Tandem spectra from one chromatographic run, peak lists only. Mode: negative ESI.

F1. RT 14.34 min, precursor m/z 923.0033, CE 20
<61.057, 23> / <141.018, 49> / <173.092, 58> / <241.210, 31> / <256.136, 22> / <306.994, 31> / <313.174, 41> / <468.221, 28> / <472.978, 37> / <512.990, 37> / <594.989, 67> / <676.996, 71> / <677.029, 57> / <758.996, 100> / <760.010, 26> / <805.991, 28> / <840.997, 64> / <922.993, 26>

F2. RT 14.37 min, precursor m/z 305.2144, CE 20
<59.014, 100> / <60.018, 1> / <79.957, 3> / <101.000, 3> / <136.916, 2> / <141.017, 33> / <142.018, 2> / <223.137, 2> / <255.092, 2> / <261.166, 2> / <305.215, 22>

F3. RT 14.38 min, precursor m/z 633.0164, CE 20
<59.014, 42> / <112.985, 49> / <141.016, 61> / <223.018, 100> / <224.023, 33> / <265.006, 55> / <305.000, 61> / <305.019, 41> / <307.001, 37> / <347.010, 73> / <347.054, 30> / <348.048, 43> / <349.825, 29> / <355.752, 26> / <387.003, 44> / <387.220, 28> / <402.471, 28> / <469.009, 35>

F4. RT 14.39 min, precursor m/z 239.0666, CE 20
<59.016, 6> / <90.024, 5> / <163.075, 8> / <194.118, 5> / <196.847, 4> / <207.150, 13> / <209.065, 10> / <212.942, 10> / <221.138, 11> / <223.033, 12> / <224.041, 8> / <229.009, 5> / <239.067, 100>

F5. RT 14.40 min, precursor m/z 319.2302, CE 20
<61.086, 6> / <79.957, 78> / <80.078, 3> / <83.012, 19> / <92.030, 10> / <101.001, 39> / <103.848, 8> / <105.049, 8> / <112.988, 17> / <113.019, 2> / <116.973, 5> / <141.014, 12> / <148.912, 10> / <163.048, 18> / <181.936, 12> / <244.047, 5> / <301.165, 20> / <319.229, 100>

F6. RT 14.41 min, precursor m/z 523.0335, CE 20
<59.014, 70> / <101.000, 9> / <112.986, 9> / <127.075, 8> / <141.016, 100> / <181.000, 8> / <182.194, 8> / <183.000, 16> / <223.026, 9> / <237.014, 12> / <263.017, 15> / <277.022, 10> / <277.063, 8> / <319.018, 14> / <328.939, 13> / <359.010, 15> / <463.527, 11> / <495.451, 11>

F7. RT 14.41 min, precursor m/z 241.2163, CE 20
<58.027, 38> / <59.015, 100> / <76.959, 31> / <78.888, 20> / <99.046, 45> / <108.851, 13> / <139.122, 34> / <152.916, 25> / <159.066, 54> / <209.048, 41> / <217.165, 12> / <220.085, 32> / <225.010, 41> / <225.146, 8> / <234.970, 7> / <236.837, 16> / <241.216, 95>

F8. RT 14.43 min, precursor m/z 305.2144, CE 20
<45.993, 1> / <59.014, 100> / <71.015, 4> / <79.957, 7> / <80.964, 1> / <101.000, 1> / <141.017, 34> / <141.055, 2> / <178.057, 1> / <217.192, 1> / <305.214, 29>

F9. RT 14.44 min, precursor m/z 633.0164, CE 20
<141.015, 100> / <183.005, 48> / <223.020, 15> / <235.060, 15> / <253.020, 11> / <264.981, 15> / <265.009, 22> / <266.012, 29> / <270.851, 19> / <305.000, 63> / <305.019, 75> / <347.010, 84> / <348.008, 12> / <387.021, 22> / <446.097, 13> / <468.949, 18> / <530.204, 13> / <566.500, 9>

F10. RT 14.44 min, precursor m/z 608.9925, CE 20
<44.014, 15> / <84.900, 15> / <141.018, 50> / <157.014, 38> / <183.005, 44> / <262.737, 22> / <265.008, 61> / <281.978, 18> / <287.010, 16> / <296.186, 18> / <319.018, 62> / <322.954, 14> / <323.004, 15> / <337.234, 15> / <347.011, 100> / <348.015, 15> / <447.066, 20> / <483.022, 22>

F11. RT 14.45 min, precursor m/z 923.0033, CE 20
<96.091, 22> / <106.145, 18> / <212.099, 30> / <372.285, 24> / <512.990, 28> / <528.599, 21> / <574.710, 33> / <594.994, 64> / <631.242, 25> / <632.614, 22> / <655.908, 25> / <676.999, 87> / <705.446, 22> / <759.007, 100> / <760.003, 23> / <840.999, 57> / <903.660, 28> / <923.014, 37>

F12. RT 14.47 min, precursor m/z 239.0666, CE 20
<46.966, 19> / <59.017, 2> / <99.886, 12> / <109.017, 12> / <116.973, 27> / <118.859, 7> / <124.855, 16> / <143.184, 13> / <180.117, 21> / <207.041, 8> / <223.023, 11> / <224.041, 8> / <239.067, 100>

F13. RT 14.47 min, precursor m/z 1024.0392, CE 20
<102.975, 100> / <132.943, 17> / <141.014, 30> / <143.988, 24> / <346.039, 18> / <357.929, 26> / <364.907, 12> / <379.934, 47> / <423.491, 15> / <439.952, 16> / <469.939, 35> / <488.476, 13> / <536.600, 15> / <603.960, 53> / <684.213, 12> / <789.981, 17> / <827.988, 17> / <934.600, 15>

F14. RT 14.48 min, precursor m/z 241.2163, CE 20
<45.990, 47> / <59.013, 62> / <100.930, 86> / <141.055, 34> / <154.874, 23> / <165.065, 49> / <197.151, 36> / <216.198, 8> / <216.250, 20> / <218.074, 50> / <219.230, 24> / <225.177, 10> / <241.217, 100>

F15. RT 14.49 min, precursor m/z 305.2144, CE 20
<52.960, 2> / <59.014, 100> / <63.960, 2> / <64.970, 1> / <71.012, 1> / <79.957, 6> / <83.009, 4> / <100.125, 1> / <101.003, 2> / <121.029, 1> / <126.827, 2> / <141.016, 40> / <142.019, 2> / <144.009, 1> / <219.832, 2> / <305.215, 42>

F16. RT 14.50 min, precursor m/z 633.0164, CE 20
<59.013, 10> / <101.000, 9> / <141.017, 100> / <183.001, 14> / <223.022, 11> / <265.004, 31> / <305.020, 37> / <305.213, 10> / <345.000, 13> / <347.009, 37> / <386.944, 15> / <387.000, 23> / <387.021, 17> / <387.217, 9> / <388.003, 12> / <429.987, 10> / <469.004, 11> / <542.083, 8>

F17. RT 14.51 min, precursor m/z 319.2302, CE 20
<59.014, 27> / <64.984, 8> / <79.958, 7> / <80.964, 10> / <101.000, 10> / <118.966, 6> / <141.018, 18> / <152.032, 4> / <164.119, 4> / <196.089, 5> / <200.931, 5> / <233.119, 3> / <257.157, 3> / <287.248, 8> / <301.805, 2> / <304.976, 2> / <319.231, 100>

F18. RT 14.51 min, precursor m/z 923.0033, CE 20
<59.013, 29> / <118.969, 32> / <141.018, 32> / <143.991, 42> / <223.013, 29> / <246.818, 22> / <255.230, 18> / <272.330, 28> / <429.188, 21> / <463.454, 25> / <472.132, 20> / <512.991, 47> / <594.988, 38> / <676.995, 88> / <759.000, 100> / <812.681, 22> / <841.003, 49> / <841.049, 25>

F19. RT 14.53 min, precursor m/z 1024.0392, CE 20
<102.978, 34> / <103.039, 33> / <116.973, 33> / <141.018, 35> / <143.992, 21> / <240.795, 27> / <357.931, 75> / <407.310, 20> / <469.939, 71> / <581.957, 56> / <603.958, 100> / <636.007, 20> / <646.030, 31> / <681.443, 27> / <693.964, 27> / <696.943, 22> / <827.984, 65> / <913.991, 30>

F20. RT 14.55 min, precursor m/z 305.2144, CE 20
<44.907, 2> / <49.922, 2> / <59.014, 100> / <60.018, 3> / <79.956, 7> / <80.964, 2> / <101.003, 2> / <141.016, 45> / <153.088, 3> / <170.956, 2> / <174.201, 1> / <183.003, 1> / <261.138, 2> / <265.038, 2> / <298.944, 2> / <305.215, 39>

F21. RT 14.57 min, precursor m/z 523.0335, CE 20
<59.013, 10> / <118.007, 9> / <141.017, 100> / <141.051, 7> / <164.115, 8> / <183.006, 7> / <223.018, 13> / <253.180, 9> / <276.959, 11> / <277.030, 23> / <296.997, 6> / <327.006, 13> / <337.720, 10> / <369.943, 12> / <463.272, 8> / <463.316, 16> / <463.340, 7> / <517.743, 6>

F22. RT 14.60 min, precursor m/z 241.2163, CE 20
<59.014, 37> / <71.050, 25> / <98.957, 19> / <100.933, 21> / <135.052, 2> / <163.839, 5> / <196.108, 3> / <197.042, 10> / <227.058, 8> / <241.216, 100>

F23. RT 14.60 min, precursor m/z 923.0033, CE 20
<116.969, 25> / <141.015, 77> / <337.240, 20> / <357.191, 22> / <417.803, 23> / <420.863, 22> / <478.480, 29> / <513.030, 28> / <594.989, 62> / <595.021, 27> / <676.996, 100> / <677.965, 19> / <758.992, 70> / <759.035, 26> / <800.987, 29> / <841.010, 25> / <841.288, 27> / <841.998, 19>

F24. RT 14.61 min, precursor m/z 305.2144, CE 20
<57.977, 2> / <59.014, 100> / <60.016, 3> / <78.048, 1> / <79.958, 2> / <79.986, 2> / <80.967, 1> / <86.958, 1> / <101.003, 2> / <137.004, 4> / <141.017, 57> / <142.018, 2> / <156.121, 2> / <160.089, 1> / <195.044, 2> / <231.134, 1> / <261.836, 1> / <305.216, 32>

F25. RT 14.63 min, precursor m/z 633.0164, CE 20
<112.983, 15> / <141.015, 100> / <183.002, 23> / <223.019, 15> / <265.004, 27> / <304.998, 49> / <305.019, 17> / <305.217, 14> / <319.050, 15> / <347.008, 62> / <387.007, 21> / <387.025, 10> / <387.066, 10> / <387.216, 15> / <428.993, 13> / <453.015, 16> / <468.943, 16> / <469.000, 30>

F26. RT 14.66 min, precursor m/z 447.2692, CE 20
<59.013, 22> / <61.989, 25> / <87.050, 33> / <118.970, 51> / <141.017, 59> / <185.165, 26> / <200.953, 18> / <224.941, 17> / <266.902, 37> / <282.954, 59> / <283.263, 53> / <313.347, 25> / <360.254, 35> / <365.193, 18> / <365.265, 100> / <408.143, 18> / <420.267, 36> / <435.496, 19>

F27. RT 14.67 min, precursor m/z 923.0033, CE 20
<61.989, 23> / <132.145, 14> / <143.026, 19> / <183.000, 19> / <254.232, 21> / <308.055, 15> / <309.819, 26> / <347.008, 16> / <430.975, 15> / <512.987, 19> / <583.607, 24> / <594.991, 47> / <595.021, 40> / <613.269, 20> / <676.992, 100> / <758.997, 74> / <840.984, 19> / <841.017, 17>

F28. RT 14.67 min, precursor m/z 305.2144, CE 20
<59.014, 100> / <59.080, 2> / <60.018, 4> / <79.958, 6> / <101.002, 7> / <141.017, 44> / <141.055, 3> / <142.018, 2> / <223.864, 1> / <305.215, 28>

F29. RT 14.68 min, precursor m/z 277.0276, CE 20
<59.013, 56> / <64.971, 14> / <65.946, 6> / <79.958, 100> / <83.012, 27> / <85.073, 9> / <113.019, 8> / <135.017, 23> / <141.915, 4> / <167.026, 4> / <169.017, 25> / <198.026, 11> / <217.044, 20> / <218.786, 11> / <247.190, 9> / <277.025, 6>

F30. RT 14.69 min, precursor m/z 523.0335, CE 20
<59.014, 38> / <61.988, 12> / <112.984, 21> / <113.020, 31> / <141.018, 100> / <183.005, 29> / <192.934, 12> / <237.012, 23> / <277.182, 87> / <319.015, 43> / <346.693, 19> / <407.259, 17> / <410.316, 18> / <445.137, 13> / <450.378, 12> / <456.409, 19> / <463.302, 29> / <479.972, 13>

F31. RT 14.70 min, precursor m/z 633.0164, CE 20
<112.986, 9> / <141.015, 100> / <183.006, 12> / <223.022, 11> / <223.936, 8> / <265.006, 36> / <293.215, 9> / <305.023, 77> / <305.208, 10> / <338.410, 9> / <347.008, 22> / <347.047, 11> / <373.197, 17> / <387.001, 26> / <387.019, 15> / <387.217, 8> / <388.455, 11> / <454.980, 11>

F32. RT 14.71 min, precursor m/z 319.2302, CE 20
<59.013, 30> / <61.989, 16> / <79.957, 14> / <101.003, 19> / <108.051, 3> / <130.163, 6> / <130.882, 2> / <136.036, 8> / <141.018, 3> / <141.055, 5> / <145.065, 4> / <155.012, 8> / <175.193, 8> / <183.114, 4> / <256.915, 11> / <261.941, 11> / <319.230, 100>

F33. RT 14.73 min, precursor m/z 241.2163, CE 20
<59.013, 100> / <76.959, 53> / <80.912, 21> / <182.090, 27> / <197.152, 47> / <198.182, 18> / <224.163, 32> / <239.169, 5> / <241.217, 73>

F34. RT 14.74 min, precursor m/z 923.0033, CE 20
<112.986, 43> / <141.016, 42> / <142.018, 30> / <378.333, 35> / <458.400, 21> / <512.978, 19> / <514.266, 21> / <528.684, 22> / <553.000, 21> / <572.909, 20> / <594.995, 53> / <631.460, 22> / <676.993, 100> / <677.028, 36> / <758.997, 77> / <825.572, 25> / <841.000, 47> / <901.070, 32>

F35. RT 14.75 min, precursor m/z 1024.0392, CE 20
<102.975, 64> / <116.972, 37> / <141.014, 25> / <213.993, 19> / <245.914, 28> / <357.931, 29> / <379.934, 34> / <408.220, 21> / <469.943, 100> / <470.942, 27> / <581.956, 31> / <603.956, 23> / <693.970, 58> / <720.505, 16> / <747.847, 15> / <827.981, 15> / <903.326, 18> / <979.142, 15>

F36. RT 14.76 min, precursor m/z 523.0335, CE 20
<59.013, 21> / <88.868, 21> / <112.986, 30> / <141.017, 100> / <183.003, 26> / <195.021, 37> / <223.019, 30> / <260.992, 14> / <276.907, 17> / <277.005, 25> / <277.181, 25> / <319.014, 25> / <326.002, 12> / <390.336, 19> / <405.298, 11> / <441.808, 20> / <463.309, 19> / <475.270, 13>

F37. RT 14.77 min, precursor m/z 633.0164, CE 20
<59.013, 20> / <101.000, 12> / <141.015, 98> / <183.003, 30> / <223.019, 57> / <224.000, 8> / <265.010, 34> / <282.947, 10> / <303.043, 15> / <305.001, 96> / <305.020, 51> / <345.024, 11> / <347.011, 100> / <399.006, 14> / <468.945, 44> / <469.003, 13> / <469.041, 21> / <522.296, 12>

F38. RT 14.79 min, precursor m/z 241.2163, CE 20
<59.015, 98> / <68.905, 51> / <79.101, 46> / <116.969, 21> / <123.987, 63> / <153.916, 20> / <174.036, 10> / <198.178, 11> / <219.961, 18> / <232.186, 9> / <241.215, 100>

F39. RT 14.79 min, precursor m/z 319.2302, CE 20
<59.013, 39> / <79.957, 21> / <82.968, 4> / <84.041, 11> / <112.986, 16> / <113.020, 13> / <141.014, 39> / <183.006, 5> / <202.106, 8> / <202.921, 2> / <300.918, 5> / <313.710, 2> / <319.229, 100>

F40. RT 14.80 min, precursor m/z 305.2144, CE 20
<41.999, 1> / <59.014, 100> / <59.042, 1> / <79.957, 3> / <101.002, 4> / <141.016, 40> / <141.054, 2> / <148.023, 2> / <230.814, 2> / <239.831, 2> / <261.183, 2> / <263.208, 2> / <277.248, 3> / <305.214, 34>

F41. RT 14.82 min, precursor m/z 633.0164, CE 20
<112.983, 25> / <141.015, 98> / <183.002, 31> / <187.095, 21> / <211.110, 22> / <223.018, 100> / <245.956, 29> / <265.009, 77> / <305.001, 29> / <305.020, 62> / <347.009, 97> / <347.049, 28> / <386.938, 43> / <387.009, 48> / <387.039, 21> / <445.311, 20> / <469.005, 23> / <528.909, 25>

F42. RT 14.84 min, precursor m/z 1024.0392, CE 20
<102.976, 100> / <141.014, 21> / <143.988, 11> / <208.032, 12> / <357.921, 12> / <379.935, 12> / <413.383, 11> / <469.944, 43> / <470.947, 20> / <491.950, 44> / <518.561, 18> / <581.969, 17> / <603.961, 52> / <614.290, 12> / <693.970, 42> / <747.685, 11> / <827.986, 12> / <874.462, 13>

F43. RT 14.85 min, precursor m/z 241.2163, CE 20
<58.040, 24> / <59.013, 43> / <69.922, 46> / <181.159, 62> / <197.152, 100> / <200.006, 35> / <223.072, 59> / <241.218, 90>

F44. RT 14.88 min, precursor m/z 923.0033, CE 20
<80.013, 18> / <128.949, 19> / <141.019, 29> / <200.208, 16> / <251.265, 13> / <318.963, 15> / <361.298, 19> / <512.991, 22> / <594.991, 26> / <661.198, 14> / <669.127, 17> / <676.889, 13> / <676.999, 100> / <677.042, 13> / <746.335, 16> / <758.998, 90> / <759.916, 12> / <841.000, 42>

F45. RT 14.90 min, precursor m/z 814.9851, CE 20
<141.014, 36> / <192.056, 35> / <208.041, 48> / <265.004, 42> / <390.966, 27> / <442.748, 37> / <471.004, 100> / <501.852, 28> / <525.012, 61> / <525.981, 30> / <552.999, 56> / <591.033, 34> / <607.014, 83> / <635.000, 59> / <639.049, 25> / <689.003, 27> / <732.974, 46> / <754.341, 32>

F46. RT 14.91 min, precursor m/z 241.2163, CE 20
<49.971, 11> / <63.077, 17> / <81.927, 21> / <96.934, 14> / <117.040, 30> / <139.003, 20> / <144.138, 23> / <153.131, 9> / <158.164, 54> / <158.886, 34> / <183.079, 20> / <192.107, 11> / <235.960, 19> / <241.216, 100>

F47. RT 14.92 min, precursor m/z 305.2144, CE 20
<59.014, 100> / <72.949, 2> / <79.957, 5> / <83.009, 5> / <91.056, 1> / <101.003, 2> / <115.027, 2> / <136.053, 2> / <139.028, 3> / <141.017, 60> / <141.142, 1> / <207.008, 2> / <265.036, 2> / <269.127, 2> / <305.215, 38>

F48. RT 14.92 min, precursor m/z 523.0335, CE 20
<59.013, 13> / <141.016, 100> / <160.920, 17> / <183.004, 23> / <223.049, 20> / <233.932, 17> / <237.009, 13> / <277.028, 61> / <291.172, 16> / <297.240, 12> / <319.019, 14> / <319.044, 18> / <358.998, 24> / <361.436, 11> / <425.123, 14> / <441.010, 11> / <473.984, 16> / <475.991, 12>

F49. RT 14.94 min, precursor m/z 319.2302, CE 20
<59.014, 68> / <79.957, 16> / <89.975, 14> / <101.003, 4> / <113.020, 13> / <141.018, 23> / <141.162, 9> / <222.758, 4> / <247.873, 3> / <267.772, 4> / <299.061, 5> / <319.231, 100>

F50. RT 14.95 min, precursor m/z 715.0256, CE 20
<141.014, 62> / <200.222, 34> / <223.023, 30> / <229.921, 25> / <305.001, 100> / <347.008, 51> / <347.043, 27> / <355.851, 34> / <357.942, 24> / <388.038, 26> / <429.015, 25> / <469.003, 44> / <471.007, 28> / <497.192, 44> / <510.539, 28> / <535.117, 56> / <550.951, 40> / <599.887, 24>

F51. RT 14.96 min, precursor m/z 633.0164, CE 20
<59.013, 22> / <141.017, 100> / <183.001, 18> / <223.020, 39> / <227.975, 21> / <265.006, 60> / <265.038, 23> / <305.001, 74> / <305.024, 77> / <305.219, 24> / <306.994, 30> / <326.781, 27> / <347.008, 84> / <347.043, 32> / <387.005, 17> / <387.028, 14> / <410.935, 23> / <469.079, 17>

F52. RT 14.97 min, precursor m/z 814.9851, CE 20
<118.970, 67> / <141.018, 100> / <185.981, 59> / <273.926, 54> / <388.977, 59> / <444.850, 41> / <471.001, 97> / <525.016, 100> / <526.904, 34> / <593.014, 39> / <607.013, 32> / <607.041, 35> / <635.011, 73> / <643.595, 33> / <669.603, 36> / <732.954, 41> / <770.992, 52> / <814.983, 33>

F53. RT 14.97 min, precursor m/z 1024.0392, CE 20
<59.013, 19> / <61.989, 19> / <102.975, 50> / <143.989, 20> / <298.017, 18> / <319.017, 30> / <331.674, 21> / <357.932, 51> / <379.929, 35> / <399.447, 16> / <469.942, 61> / <581.957, 32> / <603.958, 100> / <626.319, 24> / <693.971, 50> / <730.717, 17> / <859.534, 24> / <913.466, 30>

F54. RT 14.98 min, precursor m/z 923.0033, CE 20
<61.989, 20> / <141.017, 27> / <174.918, 21> / <347.011, 32> / <397.479, 18> / <430.986, 29> / <512.990, 26> / <513.022, 20> / <593.463, 40> / <594.995, 55> / <635.008, 20> / <676.995, 100> / <677.992, 30> / <688.137, 18> / <707.792, 20> / <758.997, 60> / <841.006, 69> / <903.115, 23>

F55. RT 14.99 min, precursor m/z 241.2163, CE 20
<71.050, 18> / <76.956, 23> / <77.047, 6> / <84.977, 7> / <100.933, 17> / <150.984, 9> / <155.014, 13> / <178.173, 22> / <214.144, 15> / <224.166, 15> / <241.217, 100>

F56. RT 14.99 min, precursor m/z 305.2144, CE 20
<59.014, 100> / <79.958, 6> / <138.888, 1> / <141.016, 38> / <223.137, 1> / <261.134, 2> / <293.975, 2> / <305.215, 32>

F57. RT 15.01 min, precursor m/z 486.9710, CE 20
<81.070, 19> / <88.907, 12> / <97.960, 22> / <116.971, 100> / <118.969, 17> / <130.942, 16> / <141.014, 25> / <143.018, 27> / <158.944, 13> / <158.961, 46> / <166.080, 33> / <198.241, 18> / <201.933, 19> / <220.276, 9> / <240.962, 11> / <296.958, 14> / <323.197, 15> / <395.218, 22>

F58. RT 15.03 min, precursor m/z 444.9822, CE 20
<59.016, 4> / <116.973, 100> / <141.017, 39> / <158.957, 12> / <160.067, 21> / <184.013, 7> / <188.987, 3> / <216.215, 4> / <219.076, 3> / <232.809, 8> / <263.219, 6> / <265.310, 9> / <281.245, 10> / <348.922, 5> / <386.756, 4> / <387.235, 3> / <399.713, 3> / <409.253, 4>

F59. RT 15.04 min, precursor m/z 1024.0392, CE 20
<59.013, 14> / <102.975, 100> / <112.986, 17> / <131.918, 11> / <141.018, 11> / <245.918, 16> / <338.083, 11> / <357.931, 19> / <469.943, 31> / <581.954, 15> / <603.963, 28> / <693.970, 48> / <805.981, 11> / <837.015, 11> / <859.258, 11> / <867.142, 10> / <869.782, 10> / <941.262, 9>

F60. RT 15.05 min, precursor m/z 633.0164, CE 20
<141.017, 100> / <183.002, 29> / <213.150, 13> / <223.019, 28> / <265.005, 12> / <305.000, 22> / <305.022, 22> / <347.011, 46> / <347.048, 15> / <387.004, 35> / <387.022, 16> / <387.764, 14> / <421.042, 12> / <429.152, 12> / <469.005, 26> / <477.554, 17> / <509.010, 16> / <550.864, 12>

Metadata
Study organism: Mesocricetus auratus
Instrument: Agilent 6545 QTOF
Preparation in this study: Right brain hemisphere snap-frozen, lipids extracted at CEMBIO; reversed-phase UHPLC (Poroshell 120 EC-C18) with Agilent 6545 QTOF-MS, positive and negative ESI, iterative MS/MS.
Study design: Untargeted lipidomics of Syrian hamster brain across hibernation stages: torpor, arousal and euthermic control. The study uses iterative MS/MS to annotate brain lipids and re-identify a methylated lysophosphatidic acid that increases in torpor.
Sample: material: Brain; chromatography: Reversed phase; Agilent InfinityLab Poroshell 120 EC-C18 (100 x 3mm,2.7um)
Data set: Advanced Lipidomics Using UHPLC-ESI-QTOF-MS/MS Reveals Novel Lipids in Hibernating Syrian Hamsters
Repository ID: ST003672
